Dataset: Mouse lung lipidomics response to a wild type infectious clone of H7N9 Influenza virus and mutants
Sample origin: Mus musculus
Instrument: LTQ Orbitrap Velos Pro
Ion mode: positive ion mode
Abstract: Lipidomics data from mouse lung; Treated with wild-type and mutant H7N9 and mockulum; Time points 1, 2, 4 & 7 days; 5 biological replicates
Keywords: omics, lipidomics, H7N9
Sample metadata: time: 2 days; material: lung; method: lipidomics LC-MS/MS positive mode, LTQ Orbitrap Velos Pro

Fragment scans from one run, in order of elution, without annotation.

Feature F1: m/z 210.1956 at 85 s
Major (above 50% of base peak):
192.026, 165.110, 150.017, 139.134
Moderate (15-50%):
193.134, 167.026
Minor (below 15%):
182.069, 169.065, 167.928, 165.978, 164.020, 153.166, 152.197, 151.039, 148.977, 146.152, 141.144, 132.977, 124.112, 121.933

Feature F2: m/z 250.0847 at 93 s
Major (above 50% of base peak):
250.085
Moderate (15-50%):
207.024
Minor (below 15%):
233.057, 208.076, 206.095, 206.029, 205.025, 205.009, 204.014, 193.169, 191.154, 190.046, 179.153, 173.037, 171.022, 165.138, 162.114, 162.014, 147.022, 145.006, 142.991, 136.111

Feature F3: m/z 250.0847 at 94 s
Major (above 50% of base peak):
207.094, 206.090, 193.139, 179.123
Moderate (15-50%):
232.116, 205.123
Minor (below 15%):
233.121, 230.261, 221.052, 208.080, 192.175, 191.085, 190.059, 186.196, 176.962, 170.042, 164.155, 162.018, 160.050, 111.954

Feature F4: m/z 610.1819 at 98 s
Major (above 50% of base peak):
355.068
Moderate (15-50%):
299.061, 285.008, 281.050, 221.083, 149.044
Minor (below 15%):
425.324, 418.993, 415.034, 400.983, 344.974, 266.998, 239.094, 167.054

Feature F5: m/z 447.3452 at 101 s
Major (above 50% of base peak):
431.075, 289.070
Moderate (15-50%):
307.140, 141.053
Minor (below 15%):
439.010, 429.356, 343.081, 99.128

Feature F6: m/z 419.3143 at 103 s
Major (above 50% of base peak):
275.173
Moderate (15-50%):
401.187, 293.224, 127.069
Minor (below 15%):
410.935, 402.154, 390.018, 389.074, 383.403, 378.984, 376.961, 375.092, 374.220, 361.181, 359.239, 357.291, 356.242, 333.177, 330.972, 293.936, 277.224, 265.292, 149.070

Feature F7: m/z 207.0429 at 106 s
Major (above 50% of base peak):
189.120
Moderate (15-50%):
190.050, 165.977, 151.132, 149.079
Minor (below 15%):
193.239, 180.087, 179.092, 171.196, 163.002, 161.940, 161.199, 157.067, 150.100, 147.121, 137.113, 135.058, 133.090, 123.151, 121.117, 111.101

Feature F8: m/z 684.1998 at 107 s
Major (above 50% of base peak):
359.027, 355.068, 341.016
Moderate (15-50%):
429.087, 285.008, 225.042, 221.083, 149.044
Minor (below 15%):
474.997, 418.988, 400.985, 299.060, 281.051, 239.094, 223.061, 167.054

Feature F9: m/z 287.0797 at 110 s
Major (above 50% of base peak):
177.010
Moderate (15-50%):
270.120, 269.108, 205.077
Minor (below 15%):
251.147, 245.968, 245.058, 242.159, 227.053, 225.176, 203.241, 97.074

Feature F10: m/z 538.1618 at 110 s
Major (above 50% of base peak):
417.033, 301.057, 299.060, 283.047, 281.050, 149.044
Moderate (15-50%):
361.024, 346.973, 300.061, 282.050, 167.055, 151.041
Minor (below 15%):
416.034, 415.030, 360.030, 359.028, 357.064, 345.976, 344.975, 343.015, 328.960, 239.093, 225.059, 223.065, 222.084, 221.083, 169.051, 150.043

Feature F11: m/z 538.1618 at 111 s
Major (above 50% of base peak):
521.201
Moderate (15-50%):
505.110
Minor (below 15%):
520.418, 283.071, 282.143, 281.119

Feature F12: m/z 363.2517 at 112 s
Major (above 50% of base peak):
247.063
Moderate (15-50%):
345.108, 265.166, 148.964
Minor (below 15%):
346.148, 327.144, 320.982, 318.307, 289.261, 205.071, 167.078

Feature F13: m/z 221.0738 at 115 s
Major (above 50% of base peak):
203.235
Moderate (15-50%):
193.161, 179.981, 177.004, 176.004, 164.948, 161.011, 124.086
Minor (below 15%):
194.018, 179.080, 178.150, 172.946, 164.053, 157.139, 156.037, 152.198, 150.064, 148.913, 137.039, 130.986, 123.066, 111.105, 98.070, 79.108, 73.094, 72.076

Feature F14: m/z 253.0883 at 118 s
Major (above 50% of base peak):
235.168
Moderate (15-50%):
217.153, 195.014, 182.104, 59.064
Minor (below 15%):
226.133, 225.038, 217.929, 211.884, 211.016, 210.121, 209.038, 207.145, 197.110, 194.155, 193.063, 179.201, 165.093, 151.104, 147.142, 140.131, 138.971, 119.029, 113.033, 111.148

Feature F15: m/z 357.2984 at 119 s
Major (above 50% of base peak):
245.181
Moderate (15-50%):
315.957, 227.179, 133.080, 115.069
Minor (below 15%):
340.193, 339.156, 316.875, 312.981, 312.217, 297.935, 297.142, 296.154, 285.201, 269.866, 269.090, 113.101

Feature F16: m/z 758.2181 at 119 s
Major (above 50% of base peak):
415.036, 359.027, 341.017, 299.061, 281.050, 221.084, 149.044
Moderate (15-50%):
429.087, 355.069, 344.976, 239.092, 225.042
Minor (below 15%):
714.627, 605.359, 563.554, 512.496, 485.540, 485.489, 395.202, 386.986, 285.008, 236.956, 191.814, 184.072, 175.033, 167.054

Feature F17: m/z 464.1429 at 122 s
Major (above 50% of base peak):
447.116
Moderate (15-50%):
419.279
Minor (below 15%):
448.661, 445.940, 401.330, 383.177, 275.134

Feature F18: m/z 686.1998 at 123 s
Major (above 50% of base peak):
431.036
Moderate (15-50%):
430.094, 429.075, 343.071
Minor (below 15%):
669.371, 668.170, 641.533, 623.781, 605.948, 447.170, 371.197, 357.093, 356.077, 355.069, 341.066

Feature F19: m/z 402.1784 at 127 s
Major (above 50% of base peak):
385.278, 384.388, 357.107
Moderate (15-50%):
383.454, 345.201, 339.298, 331.283, 321.187
Minor (below 15%):
375.368, 367.346, 361.240, 360.165, 357.857, 342.021, 323.376, 303.197, 302.009, 301.108, 299.311, 295.221, 272.323, 238.958, 229.286, 225.134, 169.177, 139.116, 111.107, 97.125

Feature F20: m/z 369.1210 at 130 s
Major (above 50% of base peak):
327.077, 299.060, 149.044
Moderate (15-50%):
369.123, 281.050, 167.055
Minor (below 15%):
225.041, 147.065

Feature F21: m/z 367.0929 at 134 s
Major (above 50% of base peak):
309.030
Moderate (15-50%):
349.171, 340.060
Minor (below 15%):
350.344, 341.110, 339.385, 336.125, 331.253, 325.940, 323.042, 322.189, 321.284, 319.008, 308.201, 304.062, 285.023, 283.350, 282.218, 277.180, 269.069, 251.259, 243.071, 213.121, 205.244, 193.147, 175.140, 169.115, 117.155

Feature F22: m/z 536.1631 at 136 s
Major (above 50% of base peak):
299.060, 281.050, 149.044
Moderate (15-50%):
415.035, 359.027, 344.975
Minor (below 15%):
341.016, 326.964, 239.093, 225.042, 223.062, 221.083, 167.055, 147.065

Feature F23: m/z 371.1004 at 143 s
Major (above 50% of base peak):
355.059
Moderate (15-50%):
259.161
Minor (below 15%):
353.137, 329.005, 241.083, 147.011, 129.007

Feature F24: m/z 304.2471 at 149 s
Major (above 50% of base peak):
287.254, 259.155, 241.126
Moderate (15-50%):
286.297, 263.242, 245.139, 244.012, 234.199, 233.131, 216.116, 113.128
Minor (below 15%):
302.102, 269.229, 267.818, 264.086, 261.187, 260.165, 246.234, 242.801, 242.039, 232.211, 230.102, 222.100, 213.262, 202.188, 191.055, 135.019, 109.131

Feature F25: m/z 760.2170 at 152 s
Major (above 50% of base peak):
505.195, 503.110, 431.114, 280.993
Moderate (15-50%):
742.506, 575.549, 504.139, 429.076, 355.196, 282.997, 282.009
Minor (below 15%):
743.265, 724.818, 716.523, 696.725, 680.073, 639.141, 430.187, 417.081, 415.965, 415.093, 357.122, 342.987, 341.994, 341.057, 299.131, 266.933, 184.082

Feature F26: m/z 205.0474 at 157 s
Major (above 50% of base peak):
163.922
Moderate (15-50%):
187.147, 177.057, 163.001, 144.988, 109.136
Minor (below 15%):
188.150, 175.026, 170.069, 159.103, 148.982, 121.061, 107.106, 71.053

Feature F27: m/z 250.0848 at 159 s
Major (above 50% of base peak):
232.179, 207.002, 206.080
Moderate (15-50%):
205.034
Minor (below 15%):
233.047, 221.243, 218.178, 209.256, 207.949, 194.190, 191.131, 190.122, 174.208, 170.121, 151.116

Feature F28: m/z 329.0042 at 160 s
Major (above 50% of base peak):
98.984
Moderate (15-50%):
174.991
Minor (below 15%):
268.263, 195.035, 176.988

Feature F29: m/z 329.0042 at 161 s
Major (above 50% of base peak):
252.930
Moderate (15-50%):
311.214, 250.914
Minor (below 15%):
312.007, 310.275, 293.161, 284.233, 283.225, 272.957, 176.971, 174.996

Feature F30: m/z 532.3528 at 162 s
Major (above 50% of base peak):
431.233, 375.171
Moderate (15-50%):
487.296
Minor (below 15%):
532.353, 319.108

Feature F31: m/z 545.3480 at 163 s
Major (above 50% of base peak):
527.305, 500.357
Moderate (15-50%):
528.227, 513.265, 509.426, 503.231, 499.564, 489.339, 487.230, 482.475, 481.535, 447.284, 420.358
Minor (below 15%):
512.601, 510.558, 472.577, 471.389, 466.082, 464.314, 450.299, 448.228, 446.487, 435.846, 425.289, 422.343, 369.242, 354.322, 254.105

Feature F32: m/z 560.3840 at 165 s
Major (above 50% of base peak):
542.281, 515.284, 497.318, 487.384
Moderate (15-50%):
543.259, 528.299, 479.440, 462.367, 431.198
Minor (below 15%):
525.347, 518.591, 504.231, 502.411, 500.377, 486.360, 480.374, 474.288, 445.395, 443.339, 435.415, 430.510, 417.503, 395.333, 341.374, 309.154, 284.070, 253.239, 237.167

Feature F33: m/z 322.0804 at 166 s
Major (above 50% of base peak):
244.996, 199.035
Moderate (15-50%):
277.022
Minor (below 15%):
266.053, 265.052, 259.011, 213.050, 181.025, 147.020

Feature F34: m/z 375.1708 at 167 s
Major (above 50% of base peak):
375.171, 319.109, 263.046
Minor (below 15%):
320.113

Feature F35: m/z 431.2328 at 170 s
Major (above 50% of base peak):
375.171, 319.108
Minor (below 15%):
263.046, 98.984

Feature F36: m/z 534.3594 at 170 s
Major (above 50% of base peak):
433.240, 377.177, 376.174
Moderate (15-50%):
489.301, 432.235
Minor (below 15%):
534.363, 488.294, 390.962, 375.169, 272.099, 234.925, 217.761, 191.934, 95.943

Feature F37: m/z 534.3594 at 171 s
Major (above 50% of base peak):
489.293
Moderate (15-50%):
488.330, 433.218
Minor (below 15%):
489.958, 487.468, 432.239

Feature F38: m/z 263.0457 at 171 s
Major (above 50% of base peak):
245.173
Moderate (15-50%):
244.268, 123.111
Minor (below 15%):
246.059, 235.112, 231.180, 221.126, 218.090, 217.141, 207.120, 203.061, 202.125, 199.000, 195.180, 192.996, 189.111, 188.173, 187.171, 185.026, 183.949, 172.078, 169.092, 164.943, 140.104, 132.036

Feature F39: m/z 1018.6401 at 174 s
Major (above 50% of base peak):
1001.414, 1000.450
Moderate (15-50%):
980.333, 974.474, 965.068, 964.420, 960.591, 917.626, 914.022, 888.726, 866.561, 825.981, 802.732, 781.585, 758.229, 675.292, 613.208, 610.552, 535.339, 531.270, 517.336, 502.183, 416.037, 348.269, 266.112
Minor (below 15%):
970.660, 854.228, 296.729

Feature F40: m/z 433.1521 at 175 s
Major (above 50% of base peak):
377.082
Moderate (15-50%):
320.977, 279.066
Minor (below 15%):
415.256, 378.017, 376.182, 335.169, 244.932, 222.970, 215.042

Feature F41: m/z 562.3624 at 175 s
Major (above 50% of base peak):
431.234, 375.170
Minor (below 15%):
558.143, 487.299, 376.154, 263.038, 229.845, 160.104, 109.112, 101.941

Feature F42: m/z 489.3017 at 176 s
Major (above 50% of base peak):
377.176, 376.174
Moderate (15-50%):
321.114, 320.112
Minor (below 15%):
433.240, 375.167, 319.104, 264.047

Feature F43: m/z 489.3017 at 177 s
Major (above 50% of base peak):
433.225
Moderate (15-50%):
432.251
Minor (below 15%):
433.859, 377.162, 376.202

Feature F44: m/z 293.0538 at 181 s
Major (above 50% of base peak):
275.058, 260.995, 215.068
Moderate (15-50%):
243.002, 197.048

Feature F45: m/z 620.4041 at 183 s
Major (above 50% of base peak):
603.509, 602.408
Moderate (15-50%):
575.379, 564.242
Minor (below 15%):
585.402, 584.356, 562.556, 557.425, 546.471, 545.527, 539.209, 528.149, 522.364, 515.367, 510.392, 505.411, 495.415, 467.201, 448.354, 405.852, 389.926, 363.204, 357.775, 337.346, 277.249, 184.101, 134.067, 131.956

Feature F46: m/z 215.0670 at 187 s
Major (above 50% of base peak):
119.043
Moderate (15-50%):
101.057, 83.099
Minor (below 15%):
197.031, 182.983, 164.992, 97.031, 71.071

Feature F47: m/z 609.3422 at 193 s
Major (above 50% of base peak):
487.289
Moderate (15-50%):
592.420, 591.255, 355.069
Minor (below 15%):
582.071, 573.408, 551.349, 431.257, 353.347, 123.049

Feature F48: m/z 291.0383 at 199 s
Major (above 50% of base peak):
259.008, 158.987
Moderate (15-50%):
273.218, 213.058
Minor (below 15%):
274.255, 261.166, 259.958, 249.186, 247.302, 245.271, 234.080, 233.220, 231.128, 230.013, 225.116, 220.252, 209.069, 206.172, 205.208, 187.178, 176.116, 165.196, 151.061, 141.188, 136.165, 133.097

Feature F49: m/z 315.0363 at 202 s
Major (above 50% of base peak):
282.975, 233.024
Moderate (15-50%):
298.264, 297.275, 271.152, 255.171
Minor (below 15%):
296.314, 287.055, 278.951, 272.107, 270.143, 269.324, 256.056, 252.258, 248.943, 243.092, 241.143, 228.194, 227.128, 224.031, 219.010, 216.172, 211.217, 203.146, 183.003, 167.182, 139.014

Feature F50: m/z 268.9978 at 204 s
Major (above 50% of base peak):
251.227, 186.974
Minor (below 15%):
233.207, 224.972, 137.055, 121.027

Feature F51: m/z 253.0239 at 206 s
Major (above 50% of base peak):
212.841
Moderate (15-50%):
253.023, 209.024, 196.867, 104.992
Minor (below 15%):
215.777, 211.056, 207.009, 182.128, 178.872, 171.021, 163.018, 95.085, 94.929
